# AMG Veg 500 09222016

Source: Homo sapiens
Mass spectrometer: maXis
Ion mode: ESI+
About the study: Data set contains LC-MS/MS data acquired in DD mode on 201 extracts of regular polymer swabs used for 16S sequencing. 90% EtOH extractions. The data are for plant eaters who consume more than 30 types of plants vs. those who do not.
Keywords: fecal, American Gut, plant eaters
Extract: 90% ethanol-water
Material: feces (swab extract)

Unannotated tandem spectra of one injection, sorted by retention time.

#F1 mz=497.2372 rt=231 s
79.057:30 83.089:20 93.072:41 105.071:57 109.106:25 119.088:52 120.090:27 121.105:39 133.104:101 147.117:59 171.139:102 173.133:23 175.146:71 191.179:20 202.217:23 257.152:21 257.195:22 315.199:46 375.220:38 377.191:39 378.195:21 435.236:81 436.246:24 437.216:211 438.216:47 495.142:24 495.257:643 497.237:999

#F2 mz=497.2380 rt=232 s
81.071:35 89.062:62 91.057:74 93.069:33 105.070:42 107.088:29 109.103:39 117.071:30 119.091:95 133.103:91 171.138:186 172.144:46 173.136:61 175.149:73 197.155:39 202.218:66 231.220:34 315.197:55 317.177:48 375.218:44 377.193:47 435.233:190 436.235:32 437.213:234 438.224:32 494.247:32 495.257:950 497.238:999

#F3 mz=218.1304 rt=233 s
93.068:76 105.070:104 109.063:96 115.057:82 119.086:71 128.066:128 133.064:237 134.068:87 135.119:85 137.065:68 144.057:93 144.091:65 146.078:76 147.048:180 147.080:396 157.108:74 159.081:123 160.093:101 161.065:205 161.101:186 162.067:145 177.091:175 189.091:199 189.126:68 199.136:134 201.127:158 203.107:136 218.130:999

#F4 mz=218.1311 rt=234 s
93.067:78 95.050:68 105.068:57 115.058:48 119.053:62 121.025:96 121.068:98 123.048:64 129.068:89 131.085:84 135.056:110 144.086:73 146.075:64 147.042:153 147.081:155 147.134:48 148.050:68 159.079:66 161.061:208 163.074:121 174.070:78 174.108:105 175.077:78 175.112:84 189.088:73 189.127:94 203.108:212 218.132:999

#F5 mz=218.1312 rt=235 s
105.071:49 107.052:62 109.062:78 111.043:44 115.060:49 119.085:67 128.067:50 129.077:37 131.085:83 133.066:78 133.974:63 142.077:52 147.051:132 148.050:80 157.105:55 159.085:146 161.062:93 164.082:54 175.075:128 175.115:112 176.080:106 177.066:23 177.095:60 189.129:41 203.107:239 218.131:999

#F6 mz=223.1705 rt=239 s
107.084:69 121.103:186 122.107:97 137.095:140 139.117:177 164.076:92 165.118:94 166.101:97 166.130:126 167.107:298 178.130:123 200.976:57 205.155:86 207.036:31 207.135:83 223.168:999

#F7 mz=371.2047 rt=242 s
105.069:8 111.118:7 117.074:15 123.117:7 129.058:17 135.118:18 147.077:11 159.113:11 171.118:17 172.139:9 185.130:10 191.179:9 195.142:10 207.150:9 209.154:9 219.159:8 221.133:8 241.160:8 259.180:12 271.252:10 284.195:8 290.995:10 313.231:14 331.155:10 346.212:13 353.201:9 369.354:12 371.206:999

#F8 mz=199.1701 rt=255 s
81.071:72 112.976:67 123.101:22 128.957:85 129.027:25 156.990:58 157.993:63 181.160:22 199.169:999

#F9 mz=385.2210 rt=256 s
81.072:46 85.100:38 93.072:38 103.054:44 115.054:38 121.103:46 128.066:39 151.116:34 159.030:38 161.094:44 161.135:37 183.046:40 203.013:44 224.085:38 239.176:46 249.148:39 251.078:46 263.279:38 269.011:39 270.148:40 295.136:42 298.177:35 335.171:51 343.212:48 360.232:35 368.276:57 383.202:48 385.219:999

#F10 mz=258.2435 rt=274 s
212.206:6 212.238:12 230.249:202 231.252:25 240.232:115 241.227:7 258.243:999

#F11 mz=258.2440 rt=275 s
85.103:9 90.058:10 212.238:18 213.243:5 230.249:277 231.251:21 240.232:109 241.237:13 258.244:999

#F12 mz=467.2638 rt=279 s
81.070:18 89.063:16 95.092:19 97.099:16 104.064:17 105.078:12 109.101:14 119.086:16 135.118:32 149.136:20 177.112:13 177.163:22 199.172:400 200.174:61 205.104:13 229.198:13 271.244:13 287.194:14 327.290:15 347.221:75 348.224:14 354.162:13 404.244:12 405.274:22 407.240:145 408.247:22 465.284:67 467.265:999

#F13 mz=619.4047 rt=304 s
81.072:11 85.103:14 87.046:10 89.060:40 95.090:10 117.069:10 119.089:11 121.067:13 131.087:12 133.088:28 135.119:10 145.104:16 147.117:12 149.133:11 173.136:8 177.110:11 187.148:13 227.202:23 246.132:9 257.231:86 291.232:9 317.246:33 325.285:8 407.202:10 419.230:20 497.306:11 617.389:254 619.405:999

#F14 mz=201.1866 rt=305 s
81.070:61 89.062:193 97.100:168 101.060:76 103.079:84 115.073:48 117.087:36 128.955:86 139.107:94 163.153:81 183.169:81 201.186:999

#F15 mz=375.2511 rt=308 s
81.073:14 89.061:16 95.084:32 97.067:14 102.091:13 123.121:18 161.138:17 179.184:20 193.200:11 215.147:16 225.187:22 225.219:13 227.202:118 228.205:20 233.153:15 239.213:15 274.165:16 277.108:13 289.135:12 297.242:10 311.274:10 329.252:12 340.215:11 356.324:15 368.757:17 369.366:17 373.235:15 375.252:999

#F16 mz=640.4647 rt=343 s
85.103:11 89.063:31 99.083:13 117.091:13 131.071:17 133.087:20 143.107:58 144.111:14 171.140:999 172.143:115 173.149:11 177.113:14 199.131:18 199.170:61 215.159:13 227.199:32 228.205:12 255.234:87 256.232:18 269.248:86 270.252:20 303.218:13 501.319:22 625.462:11 637.352:15 637.397:48 638.402:12 640.463:205

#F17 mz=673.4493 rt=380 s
89.061:14 133.086:7 143.106:16 144.112:6 171.138:14 172.142:7 199.172:12 227.203:13 228.205:9 283.263:72 284.267:13 309.281:9 473.268:6 653.490:5 670.506:14 671.435:35 673.449:999

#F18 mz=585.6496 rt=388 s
89.099:24 95.128:8 133.145:30 171.188:5 171.216:7 177.188:6 199.254:5 201.258:5 413.427:11 414.437:6 441.470:15 565.678:6 583.627:46 584.128:20 585.649:999

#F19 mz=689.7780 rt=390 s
89.099:26 117.142:7 133.146:11 221.239:6 419.400:14 420.408:6 686.844:5 687.767:9 689.778:999

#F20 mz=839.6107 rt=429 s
89.062:15 133.088:11 171.139:639 172.142:75 199.170:999 200.174:126 215.165:12 227.202:971 228.205:128 229.207:11 243.197:14 255.233:653 256.237:99 271.228:15 303.219:10 331.249:17 359.279:16 835.576:22 836.577:16

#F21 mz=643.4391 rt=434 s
81.072:6 89.062:12 95.088:6 109.103:7 117.092:15 133.086:11 177.114:7 227.203:19 311.296:21 312.299:28 313.301:7 343.339:7 357.283:5 359.172:9 597.436:12 623.516:6 640.494:9 640.529:11 641.461:43 643.439:999

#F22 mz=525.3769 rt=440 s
86.108:6 95.088:8 98.097:5 109.104:6 121.103:6 132.087:6 133.088:10 141.108:6 146.109:5 149.098:6 171.137:6 177.116:8 184.080:6 184.187:6 195.192:6 199.135:6 199.168:21 227.202:161 228.205:43 284.169:7 311.285:19 396.298:7 416.209:8 441.445:6 448.529:7 523.359:12 523.445:6 525.376:999

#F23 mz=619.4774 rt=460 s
81.072:27 83.085:33 87.046:32 118.097:20 143.108:32 159.119:32 161.029:19 167.026:20 171.139:709 171.199:20 172.140:62 199.170:331 200.177:74 227.203:360 228.203:93 255.232:999 256.234:129 271.237:19 283.262:75 284.271:35 337.275:18 339.328:61 364.162:17 441.248:19 599.512:19 616.447:43 616.500:18 617.458:22

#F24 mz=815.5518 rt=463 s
89.061:13 109.104:14 135.117:18 163.148:21 171.140:16 184.073:31 199.171:23 227.202:208 228.203:47 255.233:30 307.264:18 309.276:17 311.296:24 413.254:14 453.440:19 501.314:20 513.474:22 531.348:14 545.332:12 561.327:22 589.358:118 590.361:36 617.393:14 633.516:18 811.591:55 812.600:31 813.584:28 815.552:999

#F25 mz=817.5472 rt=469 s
81.072:29 93.070:26 95.085:52 117.097:42 125.064:31 133.100:57 158.106:21 171.140:290 184.072:47 199.168:77 227.200:598 228.205:46 233.193:21 255.235:76 256.235:23 283.264:249 309.282:46 311.295:100 371.241:27 453.448:59 513.470:31 515.472:27 575.507:27 813.559:42 813.680:22 814.616:21 815.549:296 817.547:999

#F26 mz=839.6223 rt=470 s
171.139:135 199.170:88 227.202:999 228.205:155 229.209:11 255.232:81 256.236:14 283.264:141 284.267:22 311.298:10 359.284:16

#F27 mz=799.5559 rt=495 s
108.079:12 119.085:17 175.117:13 184.075:19 227.200:253 228.205:41 233.173:19 255.233:191 256.244:26 273.724:12 283.264:23 309.268:13 339.266:16 457.275:24 497.442:15 501.310:13 515.358:21 517.295:15 529.325:14 545.326:198 546.337:39 573.357:124 574.358:24 599.385:13 795.601:26 796.607:35 797.611:42 799.554:999

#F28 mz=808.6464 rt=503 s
133.087:15 171.138:250 172.143:26 199.134:53 199.170:146 200.172:16 227.202:989 228.205:142 229.209:17 255.233:999 256.236:203 257.242:13 271.227:17 283.264:154 284.268:26 299.259:18 309.281:42 311.296:246 312.298:41 359.280:19 387.314:11 806.637:24 808.651:712

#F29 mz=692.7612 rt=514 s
81.094:13 109.132:10 117.123:10 123.154:14 171.188:38 199.226:101 200.228:27 227.265:999 228.270:169 229.271:22 255.304:982 256.308:115 283.347:128 284.344:15 325.398:13 465.474:11 469.448:18 497.484:19 689.683:15 692.761:240

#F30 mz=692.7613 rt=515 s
89.086:28 109.133:28 117.127:21 131.111:17 133.121:26 171.186:116 177.164:15 189.205:16 199.226:128 200.230:35 213.213:15 227.265:999 228.271:148 255.304:971 256.311:164 257.301:16 257.324:15 283.343:209 284.343:34 311.382:77 359.382:19 407.397:16 417.910:16 431.842:17 469.458:24 497.475:26 552.706:15 692.760:184

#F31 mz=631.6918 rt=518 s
199.227:18 227.265:897 228.269:139 229.270:15 255.304:999 256.308:164 257.311:16 283.344:22

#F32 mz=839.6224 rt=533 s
81.071:7 85.104:5 117.092:11 199.133:6 199.169:16 200.170:6 227.202:226 228.205:87 229.211:10 233.173:6 255.234:117 256.237:25 257.242:7 283.265:214 284.266:46 285.275:9 309.280:64 310.285:29 311.292:21 312.299:10 557.359:6 835.671:16 836.680:68 837.687:41 839.621:999

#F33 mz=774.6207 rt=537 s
95.087:10 227.202:999 228.206:145 229.208:17 309.281:825 310.284:176 311.289:23 770.587:326 771.591:212 772.594:43

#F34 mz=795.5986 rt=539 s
85.102:6 89.060:7 95.087:6 199.169:13 200.175:7 211.103:6 227.202:230 228.206:44 255.234:130 256.236:25 283.264:209 284.268:50 285.269:5 309.280:21 310.282:10 311.296:31 312.301:10 426.352:6 513.333:6 514.349:6 595.422:8 791.644:13 792.072:7 792.562:7 792.656:67 793.536:8 793.659:27 795.598:999

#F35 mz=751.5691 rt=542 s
199.172:15 227.201:131 228.204:48 255.232:79 256.235:21 257.235:8 283.265:108 284.267:39 309.275:10 310.284:8 311.286:8 312.292:6 470.315:6 551.391:6 748.528:8 748.629:119 749.632:46 751.569:999

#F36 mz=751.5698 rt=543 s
199.172:14 227.202:80 228.204:29 255.234:51 256.235:17 283.264:67 284.266:25 309.282:12 310.282:13 311.294:10 312.301:7 469.317:7 747.615:6 748.521:9 748.630:104 749.633:49 751.570:999

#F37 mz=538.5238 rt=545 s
81.073:33 82.067:26 95.084:15 99.115:14 106.076:15 107.086:18 123.118:29 142.079:16 142.174:14 170.112:23 171.122:17 211.222:14 252.270:53 255.240:34 264.269:999 265.275:188 266.049:14 282.282:137 283.282:24 284.268:14 300.309:15 490.498:22 502.497:29 520.510:160 521.511:52 522.514:36 536.442:18 536.504:19

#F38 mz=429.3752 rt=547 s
82.076:53 122.070:50 135.083:60 136.090:69 137.098:89 138.105:51 149.096:141 160.084:56 161.065:44 164.088:187 165.091:999 166.096:120 176.084:100 177.091:185 177.127:48 187.114:61 191.108:98 191.177:47 205.122:98 216.098:54 219.143:59 233.170:56 289.213:90 342.225:54 412.385:45 427.293:48 427.394:134 429.373:519

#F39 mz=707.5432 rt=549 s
83.088:7 89.062:6 125.102:6 173.113:5 199.175:13 227.200:40 228.202:20 255.234:20 256.243:7 283.266:35 284.266:30 309.280:7 311.285:5 312.302:8 329.314:5 425.286:10 471.495:6 507.372:5 529.496:6 704.509:10 704.609:48 705.249:6 705.444:8 705.508:5 705.557:9 705.609:30 707.544:999

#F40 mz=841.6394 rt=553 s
115.082:6 175.133:15 227.205:10 255.236:27 256.233:21 257.247:5 283.264:58 284.267:16 311.296:33 530.348:5 613.440:8 837.610:18 837.678:254 838.684:208 839.634:17 839.686:75 839.767:6 841.640:999

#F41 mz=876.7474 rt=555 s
117.090:49 227.201:308 255.232:617 256.237:86 283.263:974 284.264:105 309.278:98 311.296:794 312.298:183 315.253:33 325.275:183 419.231:39 433.233:40 460.224:35 461.227:43 462.240:47 505.215:32 533.253:49 534.258:95 535.263:31 592.262:35 593.274:139 594.289:91 595.294:70 872.577:79 872.648:54 873.574:70 876.748:999

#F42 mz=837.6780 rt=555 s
83.088:14 85.103:27 95.088:15 97.102:14 227.201:387 228.203:64 255.233:819 256.235:135 257.246:14 271.233:16 283.265:999 284.268:346 285.266:107 286.273:31 309.281:11 311.047:13 311.296:687 312.298:325 313.302:116 415.351:11 585.391:23 585.447:13 586.390:16 613.413:13 834.715:15 835.631:10 837.682:855

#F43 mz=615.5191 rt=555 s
85.104:13 87.044:14 94.068:13 97.101:16 98.097:16 98.988:17 99.119:14 145.102:17 227.201:999 228.206:117 229.214:32 255.232:727 256.233:37 267.289:14 270.920:14 271.239:13 283.263:852 284.269:202 285.275:45 300.293:21 302.230:13 310.291:17 311.291:22 363.347:18 612.566:18 612.604:32 613.307:13 613.343:27

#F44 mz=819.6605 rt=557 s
227.202:897 228.205:124 255.234:996 256.237:157 257.240:12 283.265:999 284.269:186 285.271:16 311.297:979 312.300:252 313.302:36 327.296:11 355.322:11

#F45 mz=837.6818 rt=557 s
87.046:15 149.055:12 227.202:447 228.206:107 229.200:11 255.235:394 256.238:64 283.266:524 284.270:179 285.270:57 299.268:15 310.271:11 311.298:604 312.300:249 313.302:65 314.307:14 445.382:14 553.427:14 554.401:12 557.376:13 613.438:29 641.463:12 790.116:10 826.911:10 834.600:12 834.737:11 835.574:10 837.683:999

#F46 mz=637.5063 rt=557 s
89.060:20 133.086:52 177.116:28 207.118:18 227.203:93 228.201:22 262.259:16 264.269:57 268.307:13 269.298:14 282.288:18 283.269:40 309.279:40 311.298:163 312.296:30 313.304:19 316.312:12 379.343:16 493.405:22 503.329:15 520.430:22 538.522:22 551.291:13 601.606:16 603.579:16 613.303:13 621.553:12 637.506:999

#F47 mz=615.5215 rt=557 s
86.103:32 89.062:33 95.088:110 95.108:41 148.082:53 182.155:38 193.073:33 199.169:107 219.208:34 227.169:38 227.202:841 228.205:110 229.203:54 255.233:627 256.239:146 257.228:36 271.236:33 283.216:32 283.266:999 284.269:221 285.263:39 285.310:34 311.302:117 326.305:38 502.433:33 594.580:34 613.371:37 613.592:57

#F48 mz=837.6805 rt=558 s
83.089:6 109.102:8 111.118:11 117.093:11 133.086:6 175.140:6 219.211:6 227.202:268 228.208:29 229.215:7 255.233:198 256.240:49 283.005:6 283.265:275 284.268:92 285.272:42 311.295:307 312.300:174 313.305:59 394.153:6 415.341:6 585.390:13 614.447:6 696.495:6 833.734:8 835.242:5 835.577:19 837.684:999

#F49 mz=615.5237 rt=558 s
97.884:75 163.056:43 170.107:55 175.150:48 176.073:44 181.144:55 187.150:58 199.173:266 219.176:58 227.201:788 228.205:172 229.208:63 255.234:927 256.233:58 283.265:999 284.266:179 285.274:61 307.318:39 311.304:188 312.310:63 341.357:56 425.390:56 505.466:37 552.539:39 612.533:87 612.601:63 613.347:53 613.431:84

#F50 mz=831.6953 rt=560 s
87.044:12 227.204:28 255.232:27 264.273:10 283.264:681 284.268:101 285.270:26 309.277:12 311.296:999 312.301:170 325.282:12 327.297:21 415.339:11 827.628:13 828.622:45 829.624:27

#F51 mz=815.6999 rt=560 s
81.071:11 109.103:13 199.174:18 227.203:135 228.209:26 255.233:132 256.234:29 283.265:166 284.267:12 309.279:13 311.295:999 312.299:170 313.301:24
